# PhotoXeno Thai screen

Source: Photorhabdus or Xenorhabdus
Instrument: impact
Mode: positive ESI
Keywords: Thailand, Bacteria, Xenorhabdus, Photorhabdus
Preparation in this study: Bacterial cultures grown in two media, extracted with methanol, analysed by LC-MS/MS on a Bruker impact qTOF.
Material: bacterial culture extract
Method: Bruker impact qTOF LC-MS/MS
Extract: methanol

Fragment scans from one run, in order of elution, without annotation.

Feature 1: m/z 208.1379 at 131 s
```text
1. 151.123|100
2. 136.099|46
3. 205.133|20
4. 193.134|13
5. 176.118|13
6. 109.075|11
7. 99.067|11
8. 205.097|10
9. 177.102|10
10. 122.083|9
11. 152.126|9
12. 121.075|8
13. 137.102|6
14. 149.108|6
15. 165.139|6
16. 135.092|5
17. 187.122|5
18. 117.057|5
19. 118.065|4
20. 108.067|4
```

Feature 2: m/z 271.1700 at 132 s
```text
1. 114.054|100
2. 164.107|57
3. 212.107|26
4. 144.045|22
5. 193.134|21
6. 150.091|19
7. 96.043|19
8. 112.086|17
9. 105.069|16
10. 176.106|14
11. 237.066|14
12. 156.079|13
13. 184.112|13
14. 120.080|12
15. 103.052|12
16. 225.029|11
17. 100.075|11
18. 129.069|10
19. 110.095|10
20. 115.055|10
21. 269.131|10
22. 98.059|8
```

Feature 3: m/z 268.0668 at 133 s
```text
1. 164.106|100
2. 97.967|65
3. 225.028|64
4. 212.107|59
5. 150.090|55
6. 105.068|52
7. 144.044|44
8. 193.135|40
9. 134.096|39
10. 103.053|30
11. 177.102|25
12. 100.075|25
13. 149.107|24
14. 101.058|24
15. 224.146|22
16. 184.110|21
17. 129.068|20
18. 106.065|19
19. 156.080|18
20. 222.128|18
21. 176.109|17
22. 161.107|16
```

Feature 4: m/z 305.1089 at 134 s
```text
1. 172.076|100
2. 200.107|87
3. 112.086|60
4. 252.066|38
5. 226.086|31
6. 270.076|26
7. 198.055|19
8. 200.071|19
9. 226.049|18
10. 217.134|18
11. 196.075|17
12. 173.079|14
13. 269.092|13
14. 170.061|12
15. 201.111|12
16. 224.070|12
17. 198.092|10
18. 145.064|10
19. 183.078|8
20. 114.054|7
21. 169.066|7
22. 216.066|7
```

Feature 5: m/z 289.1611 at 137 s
```text
1. 212.107|100
2. 213.110|28
3. 156.081|18
4. 160.112|18
5. 96.079|15
6. 115.054|14
7. 253.146|13
8. 286.156|11
9. 184.114|11
10. 254.129|10
11. 167.085|9
12. 128.065|8
13. 149.107|8
14. 162.091|8
15. 203.092|8
16. 141.068|8
17. 185.109|8
18. 287.141|7
19. 271.155|7
20. 107.047|7
21. 248.107|7
22. 120.079|7
```

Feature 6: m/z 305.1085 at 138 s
```text
1. 172.076|100
2. 200.107|75
3. 252.066|32
4. 226.086|27
5. 270.076|19
6. 198.055|17
7. 112.086|16
8. 217.133|16
9. 196.076|14
10. 226.050|13
11. 173.079|13
12. 170.061|12
13. 200.070|11
14. 224.071|11
15. 201.110|9
16. 269.092|9
17. 145.064|9
18. 198.091|9
19. 169.065|8
20. 183.069|7
21. 253.069|6
22. 216.065|6
```

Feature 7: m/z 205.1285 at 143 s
```text
1. 187.123|100
2. 160.112|45
3. 118.064|42
4. 99.066|41
5. 117.057|38
6. 106.064|34
7. 149.107|27
8. 145.075|22
9. 163.087|20
10. 130.065|18
11. 103.053|16
12. 105.069|16
13. 129.070|12
14. 190.123|12
15. 161.112|11
16. 188.127|11
17. 177.100|10
18. 131.084|10
19. 121.075|9
20. 164.095|9
21. 191.118|9
22. 120.079|9
```

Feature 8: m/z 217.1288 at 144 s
```text
1. 215.118|100
2. 170.095|79
3. 144.080|75
4. 191.084|66
5. 115.054|42
6. 174.077|42
7. 171.096|32
8. 124.074|30
9. 190.098|29
10. 135.091|27
11. 105.033|26
12. 192.093|25
13. 117.054|24
14. 197.111|24
15. 162.103|24
16. 134.957|24
17. 102.928|21
18. 118.064|21
19. 128.062|20
20. 95.059|19
21. 152.062|19
22. 169.090|19
```

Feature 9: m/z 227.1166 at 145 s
```text
1. 161.108|100
2. 209.111|91
3. 148.099|60
4. 147.091|47
5. 180.101|26
6. 163.122|22
7. 210.112|20
8. 162.091|18
9. 133.074|14
10. 210.076|14
11. 156.081|14
12. 162.111|14
13. 131.049|13
14. 149.105|12
15. 179.116|12
16. 181.079|10
17. 146.083|10
18. 106.064|9
19. 165.065|9
20. 118.065|8
21. 181.133|8
22. 135.091|8
```

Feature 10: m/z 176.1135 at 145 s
```text
1. 110.059|100
2. 151.123|44
3. 151.086|37
4. 136.076|31
5. 134.095|25
6. 123.091|22
7. 150.091|14
8. 106.065|14
9. 117.068|8
10. 96.079|8
11. 122.095|6
12. 101.003|6
13. 104.049|6
14. 118.065|6
15. 111.062|6
16. 152.125|5
17. 161.108|5
18. 95.059|5
19. 132.079|5
20. 128.050|5
21. 117.057|5
22. 149.107|5
```

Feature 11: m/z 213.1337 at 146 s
```text
1. 151.122|100
2. 136.099|57
3. 170.096|23
4. 193.134|15
5. 109.075|15
6. 152.126|11
7. 122.082|7
8. 211.144|7
9. 144.080|6
10. 121.075|6
11. 137.102|6
12. 108.068|6
13. 135.091|5
14. 165.139|5
15. 168.081|4
16. 171.098|4
```

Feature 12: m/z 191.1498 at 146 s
```text
1. 164.107|100
2. 150.091|71
3. 149.107|30
4. 136.111|27
5. 108.080|26
6. 176.106|25
7. 99.067|22
8. 122.059|22
9. 148.111|18
10. 120.080|18
11. 150.113|17
12. 162.115|16
13. 161.108|16
14. 117.056|13
15. 134.096|13
16. 148.075|13
17. 105.069|13
18. 165.109|13
19. 115.053|12
20. 163.087|11
21. 151.122|10
22. 106.064|9
```

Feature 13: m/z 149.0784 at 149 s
```text
1. 102.039|100
2. 124.052|75
3. 109.046|54
4. 101.058|48
5. 103.051|30
6. 129.068|27
7. 100.075|25
8. 130.064|25
9. 115.050|21
10. 118.066|21
11. 104.053|19
12. 128.061|18
```

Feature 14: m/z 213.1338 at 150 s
```text
1. 151.122|100
2. 136.099|56
3. 193.133|17
4. 152.126|12
5. 170.097|11
6. 109.075|11
7. 211.144|8
8. 144.080|8
9. 122.083|8
10. 137.102|6
11. 121.076|6
12. 108.066|5
```

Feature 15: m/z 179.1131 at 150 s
```text
1. 110.059|100
2. 151.122|60
3. 151.086|48
4. 134.095|28
5. 136.075|24
6. 120.080|15
7. 136.112|14
8. 101.002|13
9. 108.079|13
10. 121.087|13
11. 123.091|12
12. 106.064|12
13. 95.060|11
14. 96.080|9
15. 150.090|8
16. 122.094|6
17. 152.125|6
18. 111.063|6
19. 124.074|5
20. 164.108|5
21. 149.105|5
22. 162.092|5
```

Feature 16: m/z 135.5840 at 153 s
```text
1. 115.053|100
2. 117.069|31
3. 119.034|26
4. 110.083|23
5. 102.045|21
6. 95.073|20
7. 109.074|20
8. 105.049|16
9. 132.080|16
10. 130.079|16
11. 121.076|15
12. 106.063|14
13. 123.089|14
14. 116.060|12
15. 128.048|11
16. 131.059|11
17. 96.062|9
18. 119.061|9
19. 118.069|8
20. 110.057|7
21. 104.053|6
```

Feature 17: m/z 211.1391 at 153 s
```text
1. 151.122|100
2. 136.099|51
3. 99.067|15
4. 193.134|15
5. 109.075|11
6. 170.096|11
7. 152.126|11
8. 122.083|10
9. 211.143|8
10. 165.140|5
11. 135.091|5
12. 137.103|5
```

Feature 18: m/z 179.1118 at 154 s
```text
1. 110.059|100
2. 151.122|60
3. 151.086|58
4. 134.095|30
5. 136.076|29
6. 120.080|27
7. 123.091|24
8. 106.064|18
9. 164.108|15
10. 150.092|12
11. 108.079|12
12. 136.111|12
13. 95.060|11
14. 122.095|10
15. 121.086|10
16. 101.002|9
17. 111.062|8
18. 97.968|8
19. 96.080|7
20. 124.075|7
21. 115.055|6
22. 152.126|6
```

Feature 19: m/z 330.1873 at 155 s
```text
1. 211.123|100
2. 271.144|71
3. 253.134|29
4. 296.139|24
5. 313.165|22
6. 295.155|15
7. 224.107|15
8. 212.126|15
9. 272.146|12
10. 96.080|11
11. 254.131|10
12. 128.069|9
13. 186.129|8
14. 170.097|8
15. 117.070|7
16. 193.096|7
17. 259.145|7
18. 225.142|6
19. 270.158|6
20. 239.116|6
21. 184.098|6
22. 283.183|6
```

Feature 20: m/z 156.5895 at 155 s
```text
1. 118.064|100
2. 115.054|86
3. 117.068|64
4. 117.057|48
5. 128.062|45
6. 116.057|32
7. 116.977|30
8. 155.059|30
9. 143.071|27
10. 130.063|26
11. 129.068|19
12. 149.106|19
13. 152.062|18
14. 103.053|18
15. 123.091|17
16. 141.067|17
17. 96.080|16
18. 104.049|16
19. 106.991|16
20. 120.079|16
21. 96.032|15
22. 135.088|15
```

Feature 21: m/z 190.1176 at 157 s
```text
1. 164.107|100
2. 99.066|80
3. 150.091|48
4. 148.111|23
5. 149.107|22
6. 136.112|21
7. 176.106|18
8. 108.079|17
9. 150.113|17
10. 120.080|16
11. 134.095|15
12. 106.064|13
13. 105.068|11
14. 165.107|11
15. 128.049|11
16. 161.107|11
17. 134.059|11
18. 178.110|10
19. 117.056|10
20. 122.095|10
21. 148.077|9
22. 144.045|9
```

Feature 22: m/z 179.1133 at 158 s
```text
1. 110.059|100
2. 151.123|49
3. 151.086|46
4. 106.064|29
5. 136.074|29
6. 108.079|27
7. 134.096|25
8. 120.080|23
9. 121.087|21
10. 123.091|19
11. 136.112|18
12. 95.059|9
13. 101.002|9
14. 97.968|8
15. 150.091|8
16. 164.108|8
17. 122.095|8
18. 133.076|7
19. 162.093|6
20. 152.125|6
21. 115.053|6
22. 108.053|5
```

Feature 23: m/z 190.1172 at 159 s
```text
1. 164.107|100
2. 99.067|68
3. 150.091|66
4. 165.109|19
5. 149.107|19
6. 150.114|18
7. 136.112|18
8. 120.080|17
9. 122.059|15
10. 148.111|15
11. 108.079|15
12. 163.088|14
13. 176.107|14
14. 134.095|11
15. 118.064|11
16. 106.064|11
17. 163.122|10
18. 105.069|9
19. 134.082|9
20. 175.087|9
21. 98.060|8
22. 162.116|7
```

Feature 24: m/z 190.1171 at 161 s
```text
1. 164.107|100
2. 99.067|82
3. 150.091|57
4. 149.107|21
5. 176.107|18
6. 148.111|16
7. 136.111|16
8. 150.114|15
9. 122.059|14
10. 120.080|14
11. 162.115|13
12. 98.058|13
13. 108.080|9
14. 163.087|8
15. 134.094|8
16. 116.049|8
17. 163.121|8
18. 115.053|8
19. 122.095|8
20. 105.069|8
21. 165.106|7
22. 132.081|7
```

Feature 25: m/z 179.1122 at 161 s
```text
1. 110.059|100
2. 151.122|59
3. 151.087|46
4. 136.075|36
5. 106.063|30
6. 123.091|28
7. 108.080|26
8. 134.097|25
9. 150.090|20
10. 120.080|19
11. 136.111|14
12. 111.063|13
13. 121.088|10
14. 122.095|10
15. 124.074|10
16. 133.075|8
17. 101.002|7
18. 107.070|7
19. 164.107|7
20. 96.079|7
21. 152.125|7
22. 123.055|7
```

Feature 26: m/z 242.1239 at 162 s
```text
1. 144.044|100
2. 97.075|19
3. 116.048|16
4. 145.047|10
5. 129.069|6
6. 177.138|6
7. 105.033|5
8. 148.112|4
```

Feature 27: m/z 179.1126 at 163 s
```text
1. 110.059|100
2. 151.122|59
3. 151.086|38
4. 136.075|28
5. 134.096|23
6. 123.091|15
7. 106.064|12
8. 150.091|9
9. 120.080|8
10. 108.080|8
11. 122.095|7
12. 111.063|7
13. 121.087|7
14. 133.076|6
15. 124.075|6
16. 117.067|6
17. 96.079|4
18. 101.002|4
19. 162.093|4
```

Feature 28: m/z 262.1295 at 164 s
```text
1. 156.101|100
2. 115.056|91
3. 103.020|51
4. 170.097|45
5. 165.139|42
6. 128.069|41
7. 130.066|33
8. 150.127|32
9. 100.033|32
10. 110.095|25
11. 120.080|25
12. 96.079|23
13. 148.111|19
14. 260.074|19
15. 213.141|19
16. 129.070|18
17. 233.095|18
18. 133.010|18
19. 192.092|16
20. 156.081|16
21. 168.103|15
22. 246.103|15
```

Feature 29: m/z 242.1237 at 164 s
```text
1. 144.044|100
2. 116.049|14
3. 145.047|12
4. 97.075|10
5. 129.069|5
```

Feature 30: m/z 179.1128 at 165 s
```text
1. 110.059|100
2. 151.122|54
3. 151.086|45
4. 136.075|24
5. 134.096|24
6. 123.091|24
7. 106.064|14
8. 108.080|12
9. 150.091|11
10. 122.095|8
11. 96.080|7
12. 111.062|7
13. 152.126|6
14. 124.075|6
15. 95.059|5
16. 101.002|5
17. 161.106|4
18. 121.088|4
19. 133.075|4
```

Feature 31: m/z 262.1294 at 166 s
```text
1. 156.102|100
2. 170.098|91
3. 115.057|81
4. 103.020|79
5. 199.122|55
6. 128.068|46
7. 171.093|45
8. 100.033|39
9. 260.072|35
10. 130.066|34
11. 165.139|34
12. 104.051|30
13. 96.080|29
14. 246.102|29
15. 233.096|28
16. 95.059|28
17. 220.087|28
18. 129.070|27
19. 110.060|25
20. 234.103|23
21. 197.107|22
22. 170.061|22
```

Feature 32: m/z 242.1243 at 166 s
```text
1. 144.044|100
2. 116.049|14
3. 97.075|11
4. 145.047|7
5. 129.069|4
```

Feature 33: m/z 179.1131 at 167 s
```text
1. 110.059|100
2. 151.123|56
3. 151.086|47
4. 134.096|27
5. 136.076|25
6. 123.091|22
7. 106.063|17
8. 122.095|9
9. 150.091|8
10. 111.063|7
11. 95.059|7
12. 96.080|7
13. 108.079|6
14. 124.076|5
15. 97.967|4
16. 118.064|4
```

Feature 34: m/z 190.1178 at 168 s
```text
1. 99.067|100
2. 164.107|55
3. 149.106|34
4. 150.091|29
5. 150.114|24
6. 120.080|15
7. 178.110|15
8. 148.111|14
9. 176.108|14
10. 98.059|12
11. 136.111|12
12. 162.114|11
13. 108.080|9
14. 161.107|8
15. 121.074|8
16. 163.086|7
17. 106.064|7
18. 128.049|7
19. 118.064|7
20. 165.106|6
21. 135.091|6
22. 163.122|6
```

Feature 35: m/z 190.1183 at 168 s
```text
1. 99.067|100
2. 164.108|59
3. 150.091|34
4. 150.114|28
5. 149.107|21
6. 98.059|12
7. 108.080|11
8. 178.110|11
9. 176.107|10
10. 118.064|9
11. 162.116|8
12. 120.081|7
13. 106.064|7
14. 135.092|7
15. 161.107|7
16. 136.111|7
17. 105.069|7
18. 163.087|7
19. 122.094|6
20. 100.071|6
21. 130.065|6
22. 148.075|6
```

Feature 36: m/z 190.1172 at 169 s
```text
1. 99.067|100
2. 164.107|59
3. 150.091|31
4. 149.107|19
5. 98.059|16
6. 150.115|16
7. 108.079|15
8. 120.081|13
9. 162.115|9
10. 136.111|9
11. 161.108|9
12. 148.112|9
13. 176.106|9
14. 178.109|9
15. 122.058|8
16. 163.087|8
17. 165.104|7
18. 146.060|7
19. 134.059|7
20. 146.096|6
21. 105.068|6
22. 149.069|5
```

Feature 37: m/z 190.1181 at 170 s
```text
1. 99.067|100
2. 164.107|45
3. 150.091|22
4. 149.107|19
5. 136.111|11
6. 150.114|10
7. 148.112|8
8. 163.086|7
9. 176.107|7
10. 121.075|7
11. 120.080|6
12. 98.059|6
13. 108.080|6
14. 118.064|6
15. 115.053|6
16. 128.049|5
17. 144.081|5
18. 146.095|5
19. 117.056|5
20. 100.070|4
21. 161.110|4
22. 148.075|4
```

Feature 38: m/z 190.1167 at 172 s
```text
1. 99.067|100
2. 164.107|48
3. 150.091|25
4. 149.106|17
5. 98.059|14
6. 176.106|11
7. 100.071|9
8. 148.111|9
9. 150.114|8
10. 136.111|7
11. 165.108|7
12. 163.086|6
13. 128.048|6
14. 130.066|6
15. 120.079|6
16. 132.043|6
17. 108.079|5
18. 162.114|5
19. 117.057|5
20. 146.060|4
21. 132.080|4
22. 151.122|4
```

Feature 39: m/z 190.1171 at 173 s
```text
1. 99.067|100
2. 164.107|31
3. 150.091|22
4. 149.106|20
5. 150.113|12
6. 176.108|11
7. 98.059|11
8. 148.112|8
9. 136.111|7
10. 148.075|6
11. 122.059|6
12. 163.087|6
13. 165.109|6
14. 108.079|6
15. 146.096|5
16. 146.060|5
17. 118.064|4
18. 130.064|4
19. 129.068|4
20. 134.096|4
21. 105.068|4
22. 120.080|4
```

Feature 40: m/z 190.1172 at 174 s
```text
1. 99.067|100
2. 164.107|40
3. 150.091|20
4. 149.108|17
5. 98.058|13
6. 176.107|11
7. 108.080|8
8. 148.111|8
9. 118.064|7
10. 136.111|7
11. 120.080|7
12. 128.049|7
13. 134.095|7
14. 148.075|6
15. 132.079|6
16. 146.060|6
17. 150.114|5
18. 122.059|5
19. 163.086|5
20. 133.086|5
21. 129.070|4
22. 115.054|4
```

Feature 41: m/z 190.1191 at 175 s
```text
1. 99.067|100
2. 164.107|40
3. 149.106|23
4. 150.091|21
5. 98.059|12
6. 176.107|9
7. 108.080|9
8. 118.064|8
9. 148.111|8
10. 128.049|7
11. 190.122|7
12. 165.110|6
13. 129.069|6
14. 120.080|6
15. 100.071|5
16. 136.111|5
17. 115.053|5
18. 146.060|5
19. 133.086|4
20. 150.112|4
21. 122.059|4
22. 132.045|4
```

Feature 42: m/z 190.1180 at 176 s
```text
1. 99.067|100
2. 164.107|36
3. 150.090|16
4. 149.107|15
5. 98.059|10
6. 108.079|9
7. 148.111|8
8. 176.107|7
9. 136.111|7
10. 150.114|6
11. 100.071|6
12. 109.075|5
13. 146.095|5
14. 163.123|5
15. 120.080|5
16. 122.059|4
17. 165.110|4
18. 130.065|4
19. 117.056|4
```

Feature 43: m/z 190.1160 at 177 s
```text
1. 99.067|100
2. 164.107|36
3. 150.090|19
4. 98.059|13
5. 149.107|12
6. 176.107|6
7. 148.111|6
8. 136.112|6
9. 100.070|5
10. 122.059|5
11. 105.069|5
12. 129.068|4
```

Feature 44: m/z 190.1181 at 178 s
```text
1. 99.067|100
2. 164.107|42
3. 150.091|17
4. 98.059|14
5. 149.107|11
6. 176.108|8
7. 108.080|7
8. 148.111|7
9. 100.070|7
10. 136.112|6
11. 150.114|6
12. 120.080|5
13. 144.080|5
14. 165.110|5
15. 128.062|4
16. 190.122|4
```

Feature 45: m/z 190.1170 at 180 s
```text
1. 99.067|100
2. 164.107|26
3. 150.090|15
4. 98.059|10
5. 149.107|6
6. 108.079|5
7. 100.070|5
8. 130.064|5
9. 148.111|4
10. 176.107|4
11. 136.111|4
12. 106.064|4
```

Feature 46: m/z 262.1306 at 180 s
```text
1. 262.134|100
2. 170.096|31
3. 199.123|22
4. 171.092|19
5. 246.103|14
6. 115.056|14
7. 156.102|14
8. 103.020|13
9. 258.122|12
10. 260.074|12
11. 124.075|10
12. 130.065|9
13. 234.103|9
14. 233.093|9
15. 144.080|8
16. 154.123|7
17. 134.060|7
18. 165.140|7
19. 143.071|7
20. 129.069|7
21. 133.010|7
22. 207.092|6
```

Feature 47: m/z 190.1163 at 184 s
```text
1. 99.067|100
2. 164.107|22
3. 150.091|15
4. 98.058|11
5. 120.080|5
6. 136.111|5
7. 176.107|5
8. 116.048|5
9. 144.044|5
10. 148.111|4
11. 122.059|4
```

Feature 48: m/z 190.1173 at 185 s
```text
1. 99.067|100
2. 164.107|19
3. 150.090|13
4. 98.059|7
5. 176.107|5
6. 148.111|5
7. 136.112|5
8. 100.070|4
```

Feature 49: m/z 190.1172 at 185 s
```text
1. 99.067|100
2. 164.107|21
3. 98.059|10
4. 150.091|6
5. 148.111|5
6. 120.080|5
7. 100.071|5
8. 176.107|4
9. 136.112|4
10. 116.049|4
```

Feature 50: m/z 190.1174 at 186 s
```text
1. 99.067|100
2. 164.107|15
3. 98.058|12
4. 150.091|10
5. 144.044|6
6. 148.111|5
7. 100.070|5
8. 176.106|5
```

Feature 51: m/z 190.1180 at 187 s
```text
1. 99.067|100
2. 164.107|17
3. 98.059|11
4. 150.090|10
5. 144.044|7
6. 100.071|6
7. 116.049|6
8. 148.111|5
```

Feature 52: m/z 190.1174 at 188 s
```text
1. 99.067|100
2. 164.107|15
3. 98.059|11
4. 150.091|7
5. 144.044|6
6. 100.070|5
7. 148.111|5
```

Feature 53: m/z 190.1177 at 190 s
```text
1. 99.067|100
2. 164.107|16
3. 98.059|11
4. 150.091|9
5. 100.070|8
6. 144.044|7
7. 116.049|5
8. 120.080|5
9. 148.111|5
```

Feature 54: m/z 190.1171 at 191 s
```text
1. 99.067|100
2. 164.106|14
3. 98.059|12
4. 150.091|8
5. 144.044|8
6. 116.049|7
7. 148.111|7
8. 120.080|4
```

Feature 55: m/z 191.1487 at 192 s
```text
1. 99.067|100
2. 164.107|16
3. 150.091|12
4. 98.059|10
5. 144.044|10
6. 148.111|8
7. 116.049|6
8. 176.108|5
9. 120.080|4
```

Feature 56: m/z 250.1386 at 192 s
```text
1. 129.070|100
2. 147.081|37
3. 128.061|20
4. 161.108|19
5. 176.118|16
6. 112.074|14
7. 119.084|13
8. 148.098|12
9. 105.069|11
10. 132.080|10
11. 159.089|10
12. 148.086|9
13. 209.110|8
14. 130.069|8
15. 146.096|8
16. 108.079|7
17. 144.080|7
18. 98.058|7
19. 156.081|7
20. 155.061|7
21. 117.069|6
22. 113.080|6
```

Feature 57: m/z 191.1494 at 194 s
```text
1. 99.067|100
2. 164.107|16
3. 144.044|11
4. 98.059|10
5. 150.091|8
6. 148.111|8
7. 116.049|7
8. 100.070|5
9. 120.080|4
10. 163.122|4
```

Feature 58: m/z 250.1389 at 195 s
```text
1. 129.069|100
2. 147.080|58
3. 112.075|26
4. 128.061|21
5. 159.089|19
6. 176.118|14
7. 105.068|13
8. 232.133|12
9. 161.107|12
10. 119.085|11
11. 146.096|9
12. 124.075|9
13. 148.095|8
14. 132.078|8
15. 130.070|7
16. 134.096|7
17. 149.105|7
18. 151.122|7
19. 155.062|6
20. 95.059|6
21. 164.105|6
22. 175.121|5
```

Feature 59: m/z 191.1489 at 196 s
```text
1. 99.067|100
2. 164.107|13
3. 98.059|11
4. 150.090|10
5. 144.044|9
6. 148.111|6
7. 100.070|6
8. 116.049|5
9. 136.111|4
10. 163.123|4
```

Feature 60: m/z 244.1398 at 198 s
```text
1. 226.134|100
2. 118.064|45
3. 157.076|26
4. 130.065|23
5. 227.136|18
6. 155.060|15
7. 97.075|11
8. 199.123|11
9. 201.103|9
10. 127.086|8
11. 129.068|7
12. 140.106|7
13. 98.059|6
14. 115.055|6
15. 120.080|6
16. 128.069|6
17. 170.095|6
18. 145.075|6
19. 147.081|5
20. 209.108|5
21. 117.057|5
22. 158.083|5
```

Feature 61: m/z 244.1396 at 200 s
```text
1. 226.134|100
2. 118.065|44
3. 157.076|22
4. 130.064|16
5. 227.137|15
6. 155.059|13
7. 209.107|9
8. 199.123|8
9. 127.086|7
10. 158.082|6
11. 145.075|6
12. 117.056|4
```

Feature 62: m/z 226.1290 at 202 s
```text
1. 212.037|100
2. 165.139|87
3. 118.064|81
4. 158.028|61
5. 130.064|58
6. 123.090|55
7. 222.159|44
8. 135.091|42
9. 108.043|38
10. 177.101|36
11. 134.098|36
12. 144.043|36
13. 151.121|35
14. 150.114|35
15. 157.076|32
16. 125.069|31
17. 179.118|30
18. 163.122|30
19. 145.076|29
20. 182.096|28
21. 150.090|27
22. 204.149|27
```

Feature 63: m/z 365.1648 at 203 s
```text
1. 96.080|100
2. 180.102|68
3. 321.182|27
4. 148.112|26
5. 134.096|10
6. 129.101|6
7. 97.083|6
8. 277.191|6
9. 181.106|5
10. 110.096|4
11. 116.069|4
12. 136.076|4
13. 176.142|4
14. 120.079|4
```
